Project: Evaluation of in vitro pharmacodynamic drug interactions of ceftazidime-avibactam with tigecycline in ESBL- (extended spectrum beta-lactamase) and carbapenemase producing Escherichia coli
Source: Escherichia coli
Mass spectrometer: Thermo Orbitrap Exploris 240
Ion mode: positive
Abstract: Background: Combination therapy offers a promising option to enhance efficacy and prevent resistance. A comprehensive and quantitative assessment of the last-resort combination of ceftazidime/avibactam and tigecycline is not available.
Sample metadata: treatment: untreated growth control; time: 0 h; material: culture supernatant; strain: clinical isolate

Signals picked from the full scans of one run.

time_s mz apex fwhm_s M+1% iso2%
555 589.366 2.7e6 9 26 -
555 318.166 2.0e6 16 15 -
555 334.140 2.0e6 8 21 -
555 474.255 6.5e5 11 22 -
556 349.150 1.5e6 9 19 -
556 487.251 9.6e5 12 23 -
556 271.151 7.8e5 6 - -
557 345.188 9.1e5 8 - -
558 502.334 5.0e6 10 23 3
558 72.081 4.3e6 26 - -
558 239.103 2.6e6 8 14 -
558 403.176 2.0e6 7 17 -
558 398.240 8.9e5 7 23 -
558 455.224 6.7e5 9 25 -
559 146.081 1.1e6 23 - -
559 383.203 9.8e5 10 20 -
560 386.192 2.3e6 11 21 21
560 368.165 7.0e5 14 - -
561 150.058 4.3e6 11 - -
561 325.150 7.7e5 16 - -
562 74.060 4.5e6 15 - -
562 388.151 2.5e6 13 15 6
562 183.113 1.1e6 7 - -
563 182.092 4.9e6 12 10 -
563 444.318 1.6e6 14 28 -
563 581.296 8.0e5 8 43 -
564 199.108 1.8e6 10 12 -
564 724.373 9.0e5 9 - -
564 167.089 8.5e5 106 - -
564 685.351 6.6e5 10 40 -
564 249.098 1.5e6 9 12 -
565 265.129 2.3e6 10 - -
565 386.203 1.5e6 12 16 -
565 303.145 1.2e6 9 - -
565 173.095 9.2e5 8 - -
565 289.090 8.8e5 10 - -
565 287.148 7.0e5 9 - -
565 74.024 6.8e5 7 - -
567 90.055 7.1e6 19 - -
567 487.203 9.4e5 6 20 -
567 188.035 7.9e5 13 - -
568 393.249 3.0e6 10 24 -
568 467.261 1.4e6 7 24 -
568 456.318 8.4e5 16 28 -
568 487.239 8.1e5 11 20 -
569 70.065 7.3e6 31 5 -
569 279.145 4.3e6 10 15 -
569 304.150 1.3e6 9 11 -
569 476.282 6.4e5 9 30 -
569 198.124 6.2e5 14 - -
571 150.058 3.9e6 5 - -
572 440.225 1.7e6 7 17 26
572 183.113 1.2e6 6 - -
572 74.024 1.0e6 10 - -
572 269.111 6.9e5 6 - -
572 222.076 6.2e5 6 - -
573 261.090 4.9e6 6 9 5
573 368.193 1.7e6 8 24 -
573 149.027 1.6e6 13 - -
573 301.083 1.2e6 11 - -
573 75.026 1.1e6 13 - -
573 412.182 7.5e5 7 - -
574 261.144 2.3e6 4 - -
574 431.213 1.7e6 19 15 -
574 295.096 6.8e5 19 - -
575 449.214 2.9e6 6 19 -
575 558.287 2.7e6 8 21 6
575 373.256 2.2e6 12 17 -
575 133.105 1.1e6 233 - -
575 506.297 9.3e5 22 - -
575 642.308 8.6e5 8 33 -
575 315.177 6.9e5 7 - -
575 487.203 6.3e5 10 - -
575 315.068 6.1e5 6 - -
576 244.129 4.0e6 12 13 -
576 465.201 3.0e6 11 21 7
576 189.123 2.1e6 64 - -
576 302.182 1.4e6 10 14 -
576 362.192 1.2e6 11 19 -
576 495.256 7.5e5 16 31 -
576 459.245 6.7e5 10 - -
577 180.087 1.7e6 7 - -
577 652.293 6.6e5 9 33 -
577 736.361 2.5e6 16 40 -
577 303.130 6.9e5 9 - -
578 118.086 7.2e6 16 - -
578 721.314 6.3e5 11 43 -
579 265.085 1.2e6 7 - -
579 543.277 8.7e5 13 23 -
580 261.144 3.4e6 4 - -
580 267.109 1.5e6 10 - -
580 366.213 8.4e5 4 - -
580 227.139 6.9e5 65 - -
580 148.060 6.5e5 11 - -
581 355.197 2.2e6 11 17 -
581 277.085 1.4e6 12 15 24
581 488.235 1.2e6 8 16 -
581 427.182 9.0e5 6 30 -
581 656.324 8.6e5 9 30 -
581 390.187 8.1e5 11 - -
581 233.149 7.1e5 70 - -
581 104.053 6.2e5 19 - -
581 380.148 6.0e5 8 - -
582 239.103 2.5e6 7 11 -
582 416.214 1.2e6 9 21 -
582 529.250 6.4e5 9 37 -
583 72.081 6.7e6 45 5 -
583 244.165 1.7e6 14 13 -
583 120.081 1.7e6 43 - -
583 342.166 6.1e5 37 - -
584 318.166 3.3e6 11 14 -
584 575.303 5.9e5 6 - -
585 90.055 6.6e6 6 - -
585 340.187 4.0e6 8 15 -
585 384.176 9.5e5 9 35 -
585 259.142 9.4e5 7 - -
585 241.118 8.7e5 7 - -
585 501.314 8.6e5 8 - -
586 511.251 3.2e6 32 25 6
586 553.801 1.9e6 22 53 -
586 328.198 1.7e6 7 19 -
586 203.114 1.7e6 7 - -
586 303.112 1.5e6 6 18 -
586 301.150 7.0e5 8 - -
587 331.172 1.7e6 7 18 -
587 206.102 1.3e6 7 - -
587 133.032 1.2e6 111 - -
587 387.288 8.8e5 7 - -
587 430.193 6.0e5 8 - -
588 357.188 2.0e6 7 21 -
589 398.203 5.7e6 10 18 -
589 70.065 5.6e6 7 - -
589 536.319 1.0e6 10 27 -
590 288.203 2.6e6 10 13 -
590 243.145 7.2e5 16 - -
590 617.361 6.6e5 10 40 -
591 246.145 2.5e6 10 15 -
591 203.103 2.2e6 9 11 -
591 303.166 1.6e6 10 - -
591 304.150 1.2e6 9 18 -
591 598.319 9.2e5 11 34 -
592 465.201 2.8e6 8 20 -
592 616.293 1.5e6 7 38 -
592 626.313 1.1e6 16 37 -
592 274.140 8.7e5 11 18 -
592 410.192 6.1e5 9 - -
593 334.161 5.0e6 7 15 -
593 265.085 3.8e6 7 12 -
593 298.187 1.9e6 12 18 -
593 201.123 7.5e5 10 - -
593 275.124 7.1e5 13 - -
593 186.625 5.8e5 3 - -
594 274.176 1.3e6 10 14 -
595 376.171 3.1e6 9 15 -
595 437.250 9.8e5 7 - -
595 370.158 8.7e5 11 28 -
595 478.193 6.7e5 7 - -
595 391.190 6.0e5 9 - -
596 118.086 7.0e6 29 - -
596 70.065 5.4e6 7 - -
596 74.060 2.2e6 25 - -
597 258.145 5.0e6 4 - -
597 263.106 3.6e6 4 - -
597 261.144 2.7e6 4 11 -
597 279.101 2.0e6 4 - -
597 229.118 1.5e6 11 - -
597 468.209 1.5e6 8 22 -
597 287.148 1.3e6 8 - -
597 393.249 6.5e5 9 - -
597 274.187 6.4e5 9 - -
597 533.232 6.4e5 16 - -
597 366.169 6.2e5 6 - -
598 423.260 5.6e6 14 - -
598 186.124 3.4e6 11 - -
598 390.187 3.1e6 10 - -
598 269.110 2.1e6 6 13 -
598 408.176 1.9e6 8 23 -
598 483.256 1.7e6 9 30 -
598 291.142 1.6e6 10 13 -
598 488.307 8.4e5 9 25 -
598 594.298 6.8e5 9 22 -
599 161.092 3.6e6 13 7 -
599 217.155 8.3e5 238 - -
601 120.065 6.5e6 10 - -
601 424.263 1.2e6 14 - -
602 170.092 1.9e6 19 - -
602 284.171 1.7e6 9 14 12
603 150.058 4.3e6 6 - -
603 493.250 4.3e6 6 25 7
603 258.156 6.8e5 8 - -
603 450.187 6.7e5 6 31 -
604 148.060 2.2e6 10 - -
604 248.126 1.3e6 6 - -
604 72.079 9.4e5 11 - -
604 580.282 9.1e5 6 22 98
604 478.193 8.3e5 6 - -
604 537.218 8.1e5 6 31 -
604 515.232 5.9e5 5 - -
605 334.161 3.5e6 8 - -
605 446.297 2.3e6 10 27 -
